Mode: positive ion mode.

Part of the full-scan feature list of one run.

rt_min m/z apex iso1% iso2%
9.30 141.961 4.2e1 - -
9.40 186.974 6.6e1 - -
9.40 178.993 3.5e1 - -
9.42 142.992 3.3e1 - -
9.61 182.967 4.4e1 - -
9.66 141.960 3.4e1 - -
9.69 137.969 5.7e1 - -
9.78 184.987 8.1e1 - -
9.78 138.978 7.0e1 - -
9.81 267.900 2.9e1 - -
9.83 140.955 4.4e1 - -
9.85 112.520 4.3e1 - -
9.90 141.958 3.6e1 - -
9.91 140.995 7.5e1 - -
9.93 101.012 6.9e1 - -
9.95 154.969 5.5e1 - -
9.96 137.967 5.8e1 - -
10.03 101.510 8.5e1 - -
10.08 178.993 3.1e1 - -
10.08 100.960 2.9e1 - -
10.10 182.964 4.3e1 - -
10.10 113.965 3.9e1 - -
10.10 191.186 3.4e1 - -
10.17 187.924 3.7e1 - -
10.19 182.967 4.5e1 - -
10.19 141.988 3.5e1 - -
10.19 135.119 3.2e1 - -
10.22 186.975 5.3e1 - -
10.22 191.182 3.9e1 - -
10.24 145.958 7.6e1 - -
10.27 113.968 5.0e1 - -
10.30 140.958 4.5e1 - -
10.30 141.986 4.1e1 - -
10.30 187.928 3.1e1 - -
10.36 153.962 3.3e1 - -
10.41 140.997 7.6e1 - -
10.41 182.966 4.3e1 - -
10.44 243.889 2.8e1 - -
10.46 140.955 3.3e1 - -
10.49 354.288 5.5e1 - -
10.56 117.962 6.2e1 - -
10.56 113.965 4.4e1 - -
10.63 141.962 4.1e1 - -
10.64 139.991 9.3e1 - -
10.64 111.522 8.4e1 - -
10.68 142.992 3.8e1 - -
10.70 182.963 4.3e1 - -
10.73 145.956 6.5e1 - -
10.73 113.968 3.5e1 - -
10.75 186.982 4.5e1 - -
10.76 145.959 7.2e1 - -
10.78 187.928 3.0e1 - -
10.81 141.987 3.5e1 - -
10.85 154.970 3.9e1 - -
10.85 187.930 3.1e1 - -
10.87 158.967 4.8e1 - -
10.90 141.962 2.8e1 - -
10.98 243.888 3.0e1 - -
11.02 186.977 5.3e1 - -
11.02 182.962 4.1e1 - -
11.07 140.996 6.4e1 - -
11.10 141.985 4.5e1 - -
11.10 113.966 3.1e1 - -
11.12 158.964 4.8e1 - -
11.17 140.997 6.8e1 - -
11.17 182.966 4.3e1 - -
11.24 186.979 5.2e1 - -
11.29 113.018 4.9e1 - -
11.32 182.964 4.2e1 - -
11.38 142.992 3.6e1 - -
11.39 145.957 7.7e1 - -
11.39 154.970 4.5e1 - -
11.41 140.993 7.1e1 - -
11.48 141.988 3.0e1 - -
11.55 112.018 2.3e2 - -
11.56 112.520 4.3e1 - -
11.60 111.019 4.4e2 - -
11.61 145.958 7.0e1 - -
11.61 141.991 4.0e1 - -
11.61 100.962 3.4e1 - -
11.61 243.887 2.8e1 - -
11.72 182.963 4.4e1 - -
11.75 138.981 7.5e1 - -
11.80 158.966 4.1e1 - -
11.80 137.968 3.1e1 - -
11.82 182.967 5.4e1 - -
11.89 616.468 4.0e1 - -
11.90 141.963 2.8e1 - -
11.92 140.994 7.8e1 - -
11.92 572.448 5.2e1 - -
11.94 528.413 9.2e1 26 -
11.95 484.389 1.3e2 24 -
11.95 154.971 3.0e1 - -
11.97 440.360 9.3e1 36 -
11.99 396.336 5.3e1 - -
11.99 142.995 2.8e1 - -
12.00 335.284 3.6e1 - -
12.04 243.889 3.0e1 27 -
12.16 140.996 5.9e1 - -
12.17 141.991 3.4e1 - -
